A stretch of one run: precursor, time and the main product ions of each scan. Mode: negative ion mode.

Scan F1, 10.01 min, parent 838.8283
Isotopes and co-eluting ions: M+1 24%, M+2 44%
126.9052  100, 196.8435  4, 198.8398  2, 288.7796  4

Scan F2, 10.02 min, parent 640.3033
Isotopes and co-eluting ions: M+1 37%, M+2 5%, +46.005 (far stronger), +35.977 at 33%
126.9053  100, 161.1003  4, 255.2362  3, 284.1972  3, 309.2780  4

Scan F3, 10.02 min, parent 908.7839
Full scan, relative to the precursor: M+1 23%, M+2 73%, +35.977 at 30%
126.9052  100, 288.7792  4

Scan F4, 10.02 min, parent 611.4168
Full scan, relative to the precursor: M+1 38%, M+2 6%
126.9057  15, 255.1617  20, 255.2337  17, 281.2496  27, 283.2646  100, 527.3462  9
533.3529  55, 534.3552  29, 535.3563  17, 611.4188  28

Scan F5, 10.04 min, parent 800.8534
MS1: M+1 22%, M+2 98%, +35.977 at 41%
126.9052  100, 288.7794  4

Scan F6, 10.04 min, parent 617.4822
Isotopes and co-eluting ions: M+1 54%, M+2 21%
126.9051  79, 363.1847  91, 364.1898  39, 531.3735  100, 532.3734  46, 533.3754  8
601.4529  82, 602.4562  33, 603.4593  15, 617.4829  30

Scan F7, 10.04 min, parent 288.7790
126.9054  100, 288.7779  27

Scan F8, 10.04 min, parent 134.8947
134.8945  100

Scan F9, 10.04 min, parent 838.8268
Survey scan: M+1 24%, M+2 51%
126.9053  100, 196.8424  4, 288.7793  2

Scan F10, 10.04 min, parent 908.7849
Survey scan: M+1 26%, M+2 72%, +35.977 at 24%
126.9052  100, 288.7789  3

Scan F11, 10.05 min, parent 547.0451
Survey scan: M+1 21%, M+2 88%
126.9044  85, 467.2256  100

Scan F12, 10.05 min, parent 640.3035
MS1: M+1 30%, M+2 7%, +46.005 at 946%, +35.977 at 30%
126.9049  100, 161.0989  6, 169.9930  3, 256.2365  3, 283.1916  5, 299.0252  2
309.2811  5, 310.2882  2

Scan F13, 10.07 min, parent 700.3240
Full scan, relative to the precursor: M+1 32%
126.9059  10, 312.2914  46, 313.2958  7, 456.2676  5, 476.2776  7, 496.2829  8
516.2899  7, 517.2959  3, 641.5724  100, 642.5765  30

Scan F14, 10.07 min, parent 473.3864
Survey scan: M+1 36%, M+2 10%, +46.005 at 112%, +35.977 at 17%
166.0519  9, 219.0879  14, 457.3533  12, 473.3862  100

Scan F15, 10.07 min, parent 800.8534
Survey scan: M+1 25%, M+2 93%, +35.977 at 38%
126.9051  100, 288.7792  3

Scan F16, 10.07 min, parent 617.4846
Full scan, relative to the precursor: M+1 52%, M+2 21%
126.9052  100, 283.2648  15, 363.1853  100, 364.1843  27, 531.3738  89, 532.3756  29
601.4507  94, 602.4545  47, 603.4583  26, 617.4861  37

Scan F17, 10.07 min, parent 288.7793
126.9051  100

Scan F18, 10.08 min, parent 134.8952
134.8947  100

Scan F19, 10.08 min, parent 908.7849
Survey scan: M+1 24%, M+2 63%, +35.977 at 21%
126.9052  100, 288.7785  4

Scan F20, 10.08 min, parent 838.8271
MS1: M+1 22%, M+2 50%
126.9052  100, 196.8434  5, 198.8412  5, 288.7784  4

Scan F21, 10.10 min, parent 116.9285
100.9260  78, 116.9291  100

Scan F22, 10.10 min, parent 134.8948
134.8945  100

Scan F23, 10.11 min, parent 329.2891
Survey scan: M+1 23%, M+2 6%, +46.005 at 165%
283.2643  22, 284.2715  4, 295.2446  4, 311.2767  6, 313.2567  11, 314.2599  4
329.2892  100

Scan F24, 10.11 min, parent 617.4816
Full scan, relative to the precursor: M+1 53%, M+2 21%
126.9051  99, 283.2646  15, 363.1861  97, 364.1872  36, 531.3723  92, 532.3750  41
601.4512  100, 602.4526  42, 603.4537  18, 617.4815  32

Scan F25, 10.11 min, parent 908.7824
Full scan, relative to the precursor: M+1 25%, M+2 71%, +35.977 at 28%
126.9051  100, 288.7802  3

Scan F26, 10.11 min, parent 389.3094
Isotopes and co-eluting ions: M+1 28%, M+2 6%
329.2876  100, 330.2913  25

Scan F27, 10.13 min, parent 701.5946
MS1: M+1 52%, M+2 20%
126.9057  7, 312.2923  17, 313.2950  4, 476.2784  3, 496.2820  5, 641.5739  100
642.5762  52, 643.5752  12

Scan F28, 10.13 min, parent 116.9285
100.9271  60, 116.9298  100

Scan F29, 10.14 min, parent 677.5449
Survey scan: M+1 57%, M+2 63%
126.9052  100, 162.8801  3, 196.8440  4, 198.8410  6, 363.1804  5, 560.2874  3
617.4849  5

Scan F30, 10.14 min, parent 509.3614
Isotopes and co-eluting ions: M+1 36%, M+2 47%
126.9037  64, 363.1875  100, 433.2600  39

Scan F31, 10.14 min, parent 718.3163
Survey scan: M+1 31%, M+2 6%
126.9053  78, 240.7935  13, 282.2784  25, 284.2963  14, 310.2781  9, 312.2903  100
313.2916  30, 716.6014  8

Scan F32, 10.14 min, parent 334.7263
126.9046  100, 334.7262  100

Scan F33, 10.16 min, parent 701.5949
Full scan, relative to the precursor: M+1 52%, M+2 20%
126.9050  7, 312.2920  14, 313.2943  2, 496.2801  3, 641.5742  100, 642.5756  51
643.5743  14

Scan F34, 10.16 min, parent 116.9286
100.9256  69, 116.9288  100

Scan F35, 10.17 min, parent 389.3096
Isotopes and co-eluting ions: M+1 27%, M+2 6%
329.2883  100, 330.2917  37

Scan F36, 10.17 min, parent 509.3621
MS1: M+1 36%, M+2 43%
138.0576  100, 164.0359  42, 363.1854  66, 365.1755  31, 433.2625  34, 434.2661  36

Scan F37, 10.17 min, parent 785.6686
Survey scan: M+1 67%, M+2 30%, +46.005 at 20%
126.9049  100, 531.3744  3, 785.6697  5

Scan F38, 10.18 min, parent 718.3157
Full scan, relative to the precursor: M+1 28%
126.9052  73, 282.2751  12, 284.2970  43, 310.2783  10, 312.2897  100, 313.2944  20
328.2685  12, 328.2787  10, 328.2904  17, 515.2781  9

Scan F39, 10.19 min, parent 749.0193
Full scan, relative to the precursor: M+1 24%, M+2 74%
126.9053  100

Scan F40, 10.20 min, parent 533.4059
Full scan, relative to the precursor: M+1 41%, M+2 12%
473.3851  100, 474.3884  43, 475.3860  10

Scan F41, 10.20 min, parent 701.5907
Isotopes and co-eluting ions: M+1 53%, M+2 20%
126.9045  8, 312.2922  11, 313.2957  3, 641.5731  100, 642.5765  43, 643.5766  12

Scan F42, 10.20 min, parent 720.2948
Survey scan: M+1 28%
126.9056  100, 240.7944  7, 242.7928  12, 282.2791  9, 284.2962  54, 310.2751  16
312.2919  35, 313.2898  8, 328.2864  56, 329.2878  15

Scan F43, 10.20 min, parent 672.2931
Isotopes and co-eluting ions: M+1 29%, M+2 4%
126.9050  100, 284.2603  41, 284.2795  8, 284.9983  9, 428.2422  21, 448.2457  10
468.2503  8, 469.2533  8, 488.2586  8, 489.2565  9

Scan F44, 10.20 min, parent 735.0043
116.9274  8, 126.9053  100, 282.2802  11, 284.2960  73, 285.2977  15, 302.3085  6
310.2756  16, 328.2659  6, 328.2871  95, 329.2906  17

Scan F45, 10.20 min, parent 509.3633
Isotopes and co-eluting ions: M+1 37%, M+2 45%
116.9266  25, 126.9059  67, 138.0569  100, 138.0639  35, 164.0349  50, 182.0458  26
363.1864  65

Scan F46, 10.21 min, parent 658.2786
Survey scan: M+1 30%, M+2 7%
126.9038  100, 183.0981  34, 611.3232  34, 616.2818  29

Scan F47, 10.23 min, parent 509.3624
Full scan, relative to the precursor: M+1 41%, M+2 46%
123.0353  42, 126.9068  62, 138.0584  100, 433.2624  49

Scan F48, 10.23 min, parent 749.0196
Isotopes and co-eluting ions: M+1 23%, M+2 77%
126.9053  100

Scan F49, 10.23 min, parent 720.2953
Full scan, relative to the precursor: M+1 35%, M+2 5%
126.9051  100, 284.2894  22, 284.2993  49, 285.3005  13, 310.2764  8, 312.2923  25
313.2972  11, 328.2841  43, 329.2883  12, 701.5322  11

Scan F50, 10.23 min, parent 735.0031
116.9276  7, 126.9054  97, 282.2804  9, 284.2962  61, 285.2990  23, 302.3068  7
328.2857  100, 329.2772  7, 329.2903  20, 519.7707  7

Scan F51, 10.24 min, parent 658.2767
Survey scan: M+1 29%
126.9060  100, 154.0080  46, 284.2611  60, 611.3334  52

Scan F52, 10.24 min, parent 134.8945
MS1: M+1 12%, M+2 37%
134.8946  100

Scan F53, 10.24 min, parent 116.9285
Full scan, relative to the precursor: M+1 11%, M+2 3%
100.9265  39, 116.9287  100

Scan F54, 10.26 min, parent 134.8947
134.8952  100

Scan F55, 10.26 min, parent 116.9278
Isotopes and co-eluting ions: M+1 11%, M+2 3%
100.9257  53, 116.9285  100

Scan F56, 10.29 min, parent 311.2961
221.0680  25, 311.2959  100

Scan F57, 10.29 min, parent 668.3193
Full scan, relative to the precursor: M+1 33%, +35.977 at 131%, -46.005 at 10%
116.9287  80, 126.9056  100, 312.2932  26, 365.1667  21, 423.1092  21, 533.3597  24
637.4363  21

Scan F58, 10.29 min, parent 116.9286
100.9267  57, 116.9287  100

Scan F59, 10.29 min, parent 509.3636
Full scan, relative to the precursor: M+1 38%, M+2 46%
126.9058  100

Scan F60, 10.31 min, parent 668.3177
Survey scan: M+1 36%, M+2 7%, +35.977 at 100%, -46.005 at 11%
116.9281  100, 117.9287  30, 126.9051  79, 162.9795  56, 312.2921  54, 340.9979  46
562.2903  43, 620.4868  34

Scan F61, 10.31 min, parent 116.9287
100.9266  46, 116.9282  100

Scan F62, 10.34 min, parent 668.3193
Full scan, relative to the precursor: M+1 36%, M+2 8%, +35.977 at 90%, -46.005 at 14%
116.9299  52, 126.9052  77, 189.0194  39, 312.2932  100, 620.4895  49

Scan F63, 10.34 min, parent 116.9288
100.9262  66, 116.9286  100

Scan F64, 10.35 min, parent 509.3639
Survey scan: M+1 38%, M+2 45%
126.9060  94, 138.0536  56, 166.0506  45, 363.1884  100, 433.2617  69

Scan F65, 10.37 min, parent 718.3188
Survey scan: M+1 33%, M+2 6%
126.9047  34, 240.7920  8, 284.2885  8, 312.2912  100, 313.2957  36

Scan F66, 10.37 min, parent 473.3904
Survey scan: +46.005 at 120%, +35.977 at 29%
219.0890  27, 387.2772  6, 389.2745  6, 397.2971  6, 457.3576  13, 473.3849  100

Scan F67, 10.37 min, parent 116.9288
100.9263  43, 116.9286  100

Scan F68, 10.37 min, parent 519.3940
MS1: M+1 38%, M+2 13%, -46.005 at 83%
473.3855  100, 474.3914  34, 475.3875  9

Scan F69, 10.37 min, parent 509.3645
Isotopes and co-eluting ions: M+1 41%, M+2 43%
363.1866  100, 433.2681  62

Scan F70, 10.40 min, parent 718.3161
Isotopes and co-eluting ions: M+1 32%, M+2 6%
126.9053  33, 312.2918  100, 313.2941  15, 328.2849  11, 716.5981  7

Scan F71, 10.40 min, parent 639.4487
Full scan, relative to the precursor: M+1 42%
112.0164  5, 126.9054  100, 161.0986  10, 255.2332  51, 256.2384  9, 281.1789  17
282.1742  5, 283.1931  16, 313.2921  4, 639.4474  39

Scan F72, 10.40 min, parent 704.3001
126.9053  16, 641.5716  21, 642.5771  100, 643.5745  41, 644.5769  16

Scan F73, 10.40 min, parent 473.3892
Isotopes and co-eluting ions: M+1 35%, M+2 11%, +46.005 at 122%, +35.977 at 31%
131.6311  8, 219.0876  19, 457.3564  22, 473.3844  100

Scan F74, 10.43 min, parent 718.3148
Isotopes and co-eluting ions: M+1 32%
126.9048  14, 214.2654  4, 302.9862  6, 312.2918  100, 313.2963  32, 578.2667  5
716.5923  5

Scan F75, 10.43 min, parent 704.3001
126.9055  39, 641.5750  12, 642.5761  100, 643.5739  48, 644.5753  10, 645.5831  3

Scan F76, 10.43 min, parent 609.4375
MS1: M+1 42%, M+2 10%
116.9300  23, 126.9061  21, 253.1810  17, 255.2356  33, 281.2466  14, 372.3873  14
532.3734  24, 533.3547  96, 593.3156  22, 609.4394  100

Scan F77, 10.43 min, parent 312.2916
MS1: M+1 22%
115.1191  52, 221.0687  100, 253.0951  62, 312.2946  82

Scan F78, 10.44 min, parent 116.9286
100.9266  64, 116.9289  100

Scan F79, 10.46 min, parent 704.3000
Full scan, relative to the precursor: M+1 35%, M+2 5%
116.9314  2, 126.9047  18, 312.2902  4, 313.2944  3, 641.5759  15, 642.5765  100
643.5266  2, 643.5758  37, 644.5793  13, 645.5721  4

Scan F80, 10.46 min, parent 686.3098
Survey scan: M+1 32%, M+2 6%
126.9048  20, 312.2903  6, 313.2988  8, 476.2731  5, 641.5728  100, 642.5763  25
643.5809  7

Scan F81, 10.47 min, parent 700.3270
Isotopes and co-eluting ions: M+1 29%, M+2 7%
126.9053  4, 305.0038  2, 312.2917  22, 456.2713  3, 476.2776  3, 516.2918  2
641.5735  100, 642.5771  30

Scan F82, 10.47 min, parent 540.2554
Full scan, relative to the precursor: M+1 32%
126.9045  100, 389.2590  16, 390.2601  13

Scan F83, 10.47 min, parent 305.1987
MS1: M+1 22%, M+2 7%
219.0859  40, 220.0917  20, 289.1664  100, 290.1653  29, 305.1977  50

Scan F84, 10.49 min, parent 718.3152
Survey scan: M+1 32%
126.9051  4, 312.2916  100, 313.2959  20, 314.2946  4, 523.2013  3, 578.2662  3
598.2729  2

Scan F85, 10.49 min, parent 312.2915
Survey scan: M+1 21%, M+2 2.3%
126.9039  87, 221.0695  55, 253.2202  71, 312.2936  100

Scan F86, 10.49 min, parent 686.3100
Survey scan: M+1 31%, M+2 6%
126.9054  50, 134.8937  7, 312.2947  16, 641.5705  100, 642.5743  47, 643.5743  8

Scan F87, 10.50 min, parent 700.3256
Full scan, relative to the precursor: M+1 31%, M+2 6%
126.9053  4, 312.2922  15, 313.2970  4, 476.2785  3, 496.2862  3, 516.2890  3
641.5743  100, 642.5756  32

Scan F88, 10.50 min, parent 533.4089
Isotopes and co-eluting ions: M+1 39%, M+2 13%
473.3861  100, 474.3883  40, 475.3889  9

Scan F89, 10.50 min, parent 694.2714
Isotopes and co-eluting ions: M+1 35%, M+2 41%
126.9057  100, 216.8374  25

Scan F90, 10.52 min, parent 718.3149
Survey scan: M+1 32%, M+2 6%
126.9040  3, 312.2910  100, 313.2932  21

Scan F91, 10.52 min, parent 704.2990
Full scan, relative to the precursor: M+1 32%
126.9055  12, 312.2927  13, 313.2930  5, 641.5745  19, 642.5320  3, 642.5759  100
643.5758  50, 644.5427  2, 644.5786  19, 645.5773  4

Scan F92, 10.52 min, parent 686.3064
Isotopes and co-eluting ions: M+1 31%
126.9052  20, 312.2930  8, 313.2946  6, 476.2732  8, 641.5747  100, 642.5775  44

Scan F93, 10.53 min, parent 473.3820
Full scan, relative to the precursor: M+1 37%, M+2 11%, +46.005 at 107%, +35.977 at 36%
126.9047  100, 219.0869  5, 221.0819  2, 238.1039  2, 387.2760  3, 457.3549  4
473.3859  57

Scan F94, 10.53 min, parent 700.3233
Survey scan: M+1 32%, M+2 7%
126.9056  4, 312.2911  18, 313.2944  4, 476.2725  4, 496.2838  2, 641.5737  100
642.5760  34, 643.5748  2

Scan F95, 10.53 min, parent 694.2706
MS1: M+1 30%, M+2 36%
126.9058  100

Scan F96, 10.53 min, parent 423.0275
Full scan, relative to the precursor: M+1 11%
327.2328  100

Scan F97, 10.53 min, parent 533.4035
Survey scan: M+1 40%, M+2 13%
126.9042  3, 473.3849  100, 474.3872  40, 475.3860  8

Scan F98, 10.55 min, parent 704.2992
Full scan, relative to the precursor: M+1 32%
126.9052  9, 312.2923  10, 313.2975  4, 379.2581  3, 641.5713  14, 642.5773  100
643.5756  40, 644.5774  11, 702.5459  2

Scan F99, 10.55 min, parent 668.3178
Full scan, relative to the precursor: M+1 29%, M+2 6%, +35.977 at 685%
116.9276  100, 126.9079  46, 533.3511  80, 608.3671  37

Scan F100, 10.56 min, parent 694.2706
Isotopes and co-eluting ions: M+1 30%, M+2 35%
116.9297  56, 126.9054  100, 282.2446  53, 677.4590  59

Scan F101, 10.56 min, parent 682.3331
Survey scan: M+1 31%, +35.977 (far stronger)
126.9049  100, 198.8405  21, 287.0052  19, 312.2915  80, 313.2867  15, 458.2902  17
478.2899  14

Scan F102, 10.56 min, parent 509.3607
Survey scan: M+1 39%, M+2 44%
126.9044  100, 363.1886  72, 433.2497  75

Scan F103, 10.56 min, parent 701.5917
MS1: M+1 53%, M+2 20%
126.9049  4, 312.2901  11, 313.2949  3, 496.2811  2, 641.5734  100, 642.5759  48
643.5766  11

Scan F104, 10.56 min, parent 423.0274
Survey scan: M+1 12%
365.1599  100

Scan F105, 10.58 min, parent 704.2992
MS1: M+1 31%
126.9052  14, 312.2926  10, 313.2936  4, 641.5717  18, 642.5758  100, 643.1858  2
643.5312  2, 643.5784  54, 644.5754  14, 645.5752  4

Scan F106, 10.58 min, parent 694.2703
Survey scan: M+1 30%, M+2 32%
126.9033  100, 366.2391  91

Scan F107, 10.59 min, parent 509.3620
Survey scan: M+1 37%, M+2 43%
363.1866  100

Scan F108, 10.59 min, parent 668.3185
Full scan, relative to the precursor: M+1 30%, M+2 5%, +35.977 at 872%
116.9288  100, 117.9292  17, 126.9055  33, 281.1680  19, 312.2928  22, 533.3469  16
612.3371  21

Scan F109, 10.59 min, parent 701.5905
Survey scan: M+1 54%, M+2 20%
126.9063  5, 312.2914  11, 313.2955  4, 476.2762  2, 641.5739  100, 642.5768  58
643.5765  16

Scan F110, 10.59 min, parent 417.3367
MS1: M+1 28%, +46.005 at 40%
365.1620  100

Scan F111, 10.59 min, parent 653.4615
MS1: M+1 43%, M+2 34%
116.9287  16, 126.0313  14, 126.9054  100, 196.8439  22, 198.8386  16, 255.2360  46
323.1867  24, 341.2007  26, 415.2419  13, 653.4630  90

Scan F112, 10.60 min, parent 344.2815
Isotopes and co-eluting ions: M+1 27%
201.1362  100

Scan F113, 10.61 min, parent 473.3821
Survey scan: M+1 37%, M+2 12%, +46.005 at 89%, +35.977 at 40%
126.9058  18, 219.0867  5, 387.2771  5, 388.2733  3, 457.3510  7, 458.3553  4
473.3857  100

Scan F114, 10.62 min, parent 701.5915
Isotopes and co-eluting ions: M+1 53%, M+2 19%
126.9050  2, 312.2908  10, 496.2839  2, 641.5738  100, 642.5750  44, 643.5773  12

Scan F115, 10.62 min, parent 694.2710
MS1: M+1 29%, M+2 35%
126.9051  100, 581.9925  49

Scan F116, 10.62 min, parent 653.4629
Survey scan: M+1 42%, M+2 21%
112.9848  9, 126.9042  68, 134.8957  9, 196.8427  16, 255.2330  29, 297.2010  17
323.1878  10, 341.1960  20, 397.2218  18, 653.4636  100

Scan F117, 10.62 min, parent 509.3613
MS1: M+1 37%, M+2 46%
126.9054  100

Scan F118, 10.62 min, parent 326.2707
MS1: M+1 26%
282.2780  100

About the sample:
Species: Asparagopsis taxiformis
Mass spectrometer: Bruker timsTOF
Study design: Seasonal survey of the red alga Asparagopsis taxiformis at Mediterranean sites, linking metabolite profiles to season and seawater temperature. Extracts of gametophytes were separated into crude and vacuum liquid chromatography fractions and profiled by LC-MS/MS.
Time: Fall
Material: gametophyte thalli
Sampling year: 2022
This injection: fractiontype: B'
Title: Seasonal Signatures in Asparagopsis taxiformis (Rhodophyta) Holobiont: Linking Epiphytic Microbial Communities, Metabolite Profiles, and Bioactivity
